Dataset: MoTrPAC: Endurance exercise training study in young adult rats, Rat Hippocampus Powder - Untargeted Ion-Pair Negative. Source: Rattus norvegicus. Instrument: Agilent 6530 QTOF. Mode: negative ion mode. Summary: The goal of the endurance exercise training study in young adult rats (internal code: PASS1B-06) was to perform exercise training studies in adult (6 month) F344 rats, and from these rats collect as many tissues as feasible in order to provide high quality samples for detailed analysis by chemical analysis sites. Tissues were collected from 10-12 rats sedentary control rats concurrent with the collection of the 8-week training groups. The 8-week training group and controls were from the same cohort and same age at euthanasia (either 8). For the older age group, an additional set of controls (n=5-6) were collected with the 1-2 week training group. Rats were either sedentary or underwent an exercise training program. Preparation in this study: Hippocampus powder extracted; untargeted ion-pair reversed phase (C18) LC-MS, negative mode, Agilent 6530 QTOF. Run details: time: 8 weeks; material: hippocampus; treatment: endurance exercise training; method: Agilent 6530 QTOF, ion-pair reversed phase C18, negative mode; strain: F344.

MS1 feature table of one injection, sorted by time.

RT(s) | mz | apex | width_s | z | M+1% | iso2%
601 | 891.018 | 1.1e3 | 5 | - | - | -
602 | 683.994 | 1.3e3 | 6 | - | - | -
603 | 974.502 | 4.6e3 | 12 | - | - | -
603 | 532.981 | 2.0e3 | 12 | - | - | -
603 | 777.413 | 1.5e3 | 9 | 1 | 52 | -
603 | 742.068 | 1.1e3 | 11 | - | - | -
604 | 662.157 | 4.6e3 | 8 | 1 | 37 | -
604 | 971.528 | 3.5e3 | 11 | 1 | 60 | 24
604 | 604.106 | 1.6e3 | 6 | 1 | 48 | -
604 | 1170.432 | 9.9e2 | 5 | - | - | -
605 | 611.145 | 3.1e3 | 25 | 1 | 44 | -
605 | 916.212 | 2.4e3 | 7 | 1 | 46 | -
605 | 442.017 | 1.6e3 | 9 | - | - | -
605 | 938.194 | 1.1e3 | 8 | 1 | 56 | -
606 | 720.144 | 1.9e3 | 7 | 1 | 36 | -
607 | 633.124 | 1.1e3 | 14 | - | - | -
608 | 888.343 | 1.0e3 | 6 | 1 | 43 | -
609 | 999.559 | 1.7e3 | 10 | 1 | 42 | -
610 | 455.099 | 1.0e3 | 5 | - | - | -
610 | 1167.418 | 9.9e2 | 7 | - | - | -
611 | 141.017 | 9.9e2 | 10 | - | - | -
612 | 404.131 | 3.8e3 | 7 | 1 | 22 | -
612 | 678.985 | 3.2e3 | 7 | - | - | -
612 | 700.967 | 2.4e3 | 6 | - | - | -
612 | 360.971 | 1.0e3 | 7 | - | - | -
613 | 390.115 | 1.1e3 | 7 | - | - | -
613 | 527.970 | 9.9e2 | 13 | - | - | -
614 | 740.188 | 4.2e3 | 8 | 1 | 39 | 30
614 | 1044.586 | 1.1e3 | 15 | - | - | -
615 | 762.083 | 3.0e3 | 6 | 1 | 26 | -
615 | 784.065 | 1.9e3 | 6 | 1 | 29 | -
615 | 806.046 | 1.8e3 | 6 | - | - | -
615 | 762.168 | 1.7e3 | 7 | 1 | 67 | -
615 | 302.043 | 1.3e3 | 6 | - | - | -
615 | 387.025 | 1.0e3 | 11 | - | - | -
616 | 217.065 | 2.4e3 | 6 | - | - | -
616 | 849.116 | 2.2e3 | 5 | 1 | 33 | -
616 | 435.138 | 1.7e3 | 5 | - | - | -
616 | 726.173 | 1.3e3 | 9 | - | - | -
616 | 59.014 | 1.2e3 | 20 | - | - | -
616 | 734.157 | 1.0e3 | 12 | - | - | -
617 | 889.147 | 2.5e3 | 4 | 1 | 34 | -
617 | 867.163 | 2.1e3 | 6 | 1 | 60 | -
617 | 466.052 | 1.7e3 | 7 | - | - | -
617 | 1043.584 | 1.5e3 | 13 | - | - | -
617 | 911.128 | 1.2e3 | 6 | 1 | 59 | -
617 | 893.080 | 1.2e3 | 6 | - | - | -
617 | 551.030 | 1.1e3 | 12 | - | - | -
617 | 933.108 | 1.1e3 | 5 | - | - | -
618 | 909.376 | 3.4e3 | 6 | 1 | 41 | 18
618 | 871.098 | 1.5e3 | 7 | - | - | -
618 | 130.945 | 1.2e3 | 17 | - | - | -
620 | 869.495 | 4.1e3 | 6 | 1 | 47 | 24
620 | 1087.612 | 1.9e3 | 7 | 1 | 56 | 34
620 | 939.999 | 1.1e3 | 9 | - | - | -
620 | 890.288 | 1.0e3 | 8 | - | - | -
621 | 770.141 | 2.4e3 | 5 | - | - | -
621 | 683.165 | 2.1e3 | 10 | 1 | 38 | -
621 | 705.147 | 1.1e3 | 5 | - | - | -
622 | 695.102 | 5.0e3 | 6 | - | - | -
622 | 748.161 | 4.0e3 | 4 | - | - | -
622 | 410.043 | 3.0e3 | 7 | - | - | -
622 | 717.084 | 1.7e3 | 7 | - | - | -
622 | 1096.212 | 1.5e3 | 4 | - | - | -
622 | 1065.138 | 1.3e3 | 6 | - | - | -
622 | 758.099 | 1.0e3 | 4 | - | - | -
622 | 550.109 | 1.0e3 | 8 | - | - | -
623 | 593.158 | 5.0e3 | 6 | - | - | -
623 | 941.212 | 4.3e3 | 5 | 1 | 46 | -
623 | 289.068 | 4.2e3 | 5 | - | - | -
623 | 637.122 | 3.0e3 | 4 | 1 | 28 | -
623 | 730.114 | 2.8e3 | 7 | 1 | 31 | -
623 | 572.219 | 2.4e3 | 7 | 1 | 34 | -
623 | 1043.157 | 2.2e3 | 6 | 1 | 44 | -
623 | 643.079 | 1.5e3 | 7 | - | - | -
623 | 771.094 | 1.3e3 | 7 | - | - | -
623 | 407.067 | 1.2e3 | 6 | - | - | -
623 | 1159.134 | 1.2e3 | 5 | - | - | -
623 | 1100.149 | 1.1e3 | 6 | 1 | 75 | -
623 | 401.058 | 1.1e3 | 6 | - | - | -
623 | 689.089 | 1.0e3 | 4 | - | - | -
624 | 388.061 | 4.9e3 | 6 | 1 | 15 | -
624 | 347.047 | 4.5e3 | 6 | 1 | 17 | -
624 | 650.147 | 3.9e3 | 7 | - | - | -
624 | 403.009 | 3.6e3 | 9 | 1 | 23 | -
624 | 146.046 | 3.6e3 | 4 | - | - | -
624 | 949.212 | 3.5e3 | 5 | 1 | 38 | 17
624 | 667.106 | 3.5e3 | 7 | 1 | 32 | -
624 | 749.115 | 3.4e3 | 6 | 1 | 35 | -
624 | 128.036 | 3.1e3 | 5 | - | - | -
624 | 752.095 | 2.9e3 | 7 | 1 | 36 | -
624 | 963.195 | 2.7e3 | 5 | 1 | 29 | -
624 | 991.136 | 2.4e3 | 6 | 1 | 63 | -
624 | 727.131 | 2.3e3 | 7 | - | - | -
624 | 976.217 | 2.0e3 | 5 | - | - | -
624 | 1188.443 | 1.8e3 | 5 | 1 | 78 | 28
624 | 1097.168 | 1.7e3 | 6 | 1 | 58 | -
624 | 226.036 | 1.6e3 | 4 | - | - | -
624 | 182.047 | 1.4e3 | 5 | - | - | -
624 | 271.057 | 1.3e3 | 4 | - | - | -
624 | 1094.160 | 1.3e3 | 6 | - | - | -
624 | 1174.127 | 1.2e3 | 5 | 1 | 38 | -
624 | 1053.203 | 1.1e3 | 8 | - | - | -
625 | 68.245 | 3.8e3 | 6 | - | - | -
625 | 933.246 | 3.5e3 | 4 | 1 | 38 | -
625 | 1078.167 | 3.2e3 | 7 | 1 | 52 | -
625 | 1056.185 | 3.1e3 | 7 | - | - | -
625 | 832.061 | 3.1e3 | 6 | 1 | 25 | 21
625 | 68.328 | 3.1e3 | 7 | - | - | -
625 | 1075.185 | 2.9e3 | 6 | 1 | 60 | -
625 | 96.010 | 2.5e3 | 6 | - | - | -
625 | 665.063 | 2.5e3 | 8 | 1 | 22 | -
625 | 1166.456 | 1.7e3 | 5 | 1 | 50 | -
625 | 848.055 | 1.7e3 | 7 | 1 | 44 | -
625 | 696.107 | 1.6e3 | 6 | 1 | 27 | -
625 | 95.253 | 1.3e3 | 5 | - | - | -
625 | 1124.415 | 1.2e3 | 4 | - | - | -
625 | 95.444 | 1.2e3 | 6 | - | - | -
625 | 998.200 | 1.1e3 | 6 | - | - | -
625 | 672.132 | 1.1e3 | 9 | - | - | -
625 | 862.369 | 1.1e3 | 8 | - | - | -
625 | 840.390 | 1.1e3 | 7 | 1 | 59 | -
625 | 798.344 | 1.0e3 | 10 | 1 | 39 | -
626 | 68.162 | 3.4e3 | 7 | - | - | -
626 | 68.079 | 2.1e3 | 8 | - | - | -
626 | 68.411 | 1.5e3 | 9 | - | - | -
626 | 823.153 | 1.5e3 | 6 | 1 | 43 | -
626 | 916.496 | 1.4e3 | 7 | - | - | -
626 | 95.349 | 1.1e3 | 6 | - | - | -
626 | 70.161 | 1.1e3 | 6 | - | - | -
626 | 67.995 | 1.1e3 | 7 | - | - | -
626 | 95.158 | 1.1e3 | 5 | - | - | -
626 | 70.077 | 1.0e3 | 9 | - | - | -
627 | 1013.179 | 3.9e3 | 8 | 1 | 41 | 56
627 | 790.164 | 1.7e3 | 7 | 1 | 42 | -
627 | 69.994 | 1.3e3 | 8 | - | - | -
627 | 69.909 | 1.0e3 | 7 | - | - | -
628 | 1114.211 | 5.0e3 | 5 | 1 | 46 | -
628 | 1035.160 | 2.1e3 | 6 | 1 | 35 | -
628 | 587.097 | 1.5e3 | 7 | - | - | -
628 | 913.523 | 1.4e3 | 8 | - | - | -
629 | 1136.194 | 3.1e3 | 4 | 1 | 51 | 24
629 | 997.543 | 2.2e3 | 8 | 1 | 66 | 29
629 | 1158.171 | 1.6e3 | 4 | - | - | -
629 | 743.026 | 1.6e3 | 11 | - | - | -
629 | 984.996 | 1.3e3 | 21 | - | - | -
630 | 832.103 | 3.1e3 | 5 | 1 | 45 | -
630 | 671.206 | 2.2e3 | 5 | - | - | -
630 | 1000.519 | 1.8e3 | 8 | 1 | 40 | -
630 | 1172.162 | 1.3e3 | 6 | 1 | 50 | -
630 | 854.084 | 1.2e3 | 6 | - | - | -
631 | 709.089 | 3.4e3 | 7 | 1 | 29 | -
631 | 693.188 | 2.8e3 | 5 | 1 | 38 | -
631 | 695.282 | 2.8e3 | 7 | 1 | 37 | -
631 | 818.866 | 1.8e3 | 7 | 2 | 78 | -
631 | 796.854 | 1.4e3 | 4 | 2 | 69 | -
631 | 191.021 | 1.4e3 | 5 | - | - | -
631 | 1194.141 | 1.3e3 | 8 | 1 | 62 | -
631 | 840.878 | 1.1e3 | 6 | 1 | 48 | -
631 | 1131.635 | 1.1e3 | 18 | 1 | 71 | -
631 | 745.022 | 1.0e3 | 14 | - | - | -
632 | 445.060 | 4.9e3 | 7 | 1 | 44 | -
632 | 969.103 | 4.3e3 | 6 | 1 | 36 | -
632 | 830.189 | 2.6e3 | 6 | 1 | 36 | -
632 | 991.085 | 2.3e3 | 5 | - | - | -
632 | 569.026 | 2.2e3 | 7 | 1 | 20 | -
632 | 1175.660 | 1.5e3 | 13 | 1 | 70 | -
632 | 874.153 | 1.3e3 | 6 | - | - | -
632 | 731.072 | 1.2e3 | 10 | - | - | -
633 | 795.262 | 3.9e3 | 6 | 1 | 34 | 16
633 | 509.141 | 2.7e3 | 9 | 1 | 29 | -
633 | 798.237 | 2.1e3 | 5 | - | - | -
633 | 654.002 | 1.8e3 | 4 | - | - | -
633 | 1081.380 | 1.7e3 | 5 | 1 | 65 | 47
633 | 937.148 | 1.6e3 | 6 | - | - | -
633 | 1013.061 | 1.3e3 | 5 | - | - | -
633 | 957.548 | 1.1e3 | 6 | 1 | 54 | -
634 | 841.377 | 2.1e3 | 7 | - | - | -
634 | 591.142 | 1.8e3 | 8 | - | - | -
634 | 506.026 | 1.7e3 | 5 | - | - | -
634 | 515.089 | 1.5e3 | 7 | - | - | -
634 | 960.524 | 1.4e3 | 6 | - | - | -
634 | 594.117 | 1.1e3 | 6 | - | - | -
635 | 1044.543 | 1.5e3 | 8 | 1 | 61 | -
635 | 512.117 | 1.5e3 | 8 | - | - | -
635 | 410.143 | 1.2e3 | 7 | - | - | -
636 | 1041.569 | 1.8e3 | 8 | 1 | 58 | 29
636 | 707.970 | 1.4e3 | 7 | - | - | -
636 | 130.945 | 1.1e3 | 10 | - | - | -
637 | 686.034 | 1.5e3 | 8 | - | - | -
638 | 622.991 | 2.6e3 | 6 | 1 | 41 | -
639 | 708.123 | 4.5e3 | 7 | 1 | 30 | 20
639 | 771.118 | 1.7e3 | 5 | 1 | 33 | -
639 | 793.101 | 1.3e3 | 8 | - | - | -
640 | 665.154 | 3.0e3 | 7 | 1 | 31 | 20
640 | 521.983 | 2.9e3 | 9 | - | - | -
640 | 847.137 | 1.4e3 | 8 | - | - | -
640 | 790.124 | 1.2e3 | 6 | - | - | -
640 | 645.011 | 1.1e3 | 8 | - | - | -
641 | 878.079 | 1.2e3 | 7 | - | - | -
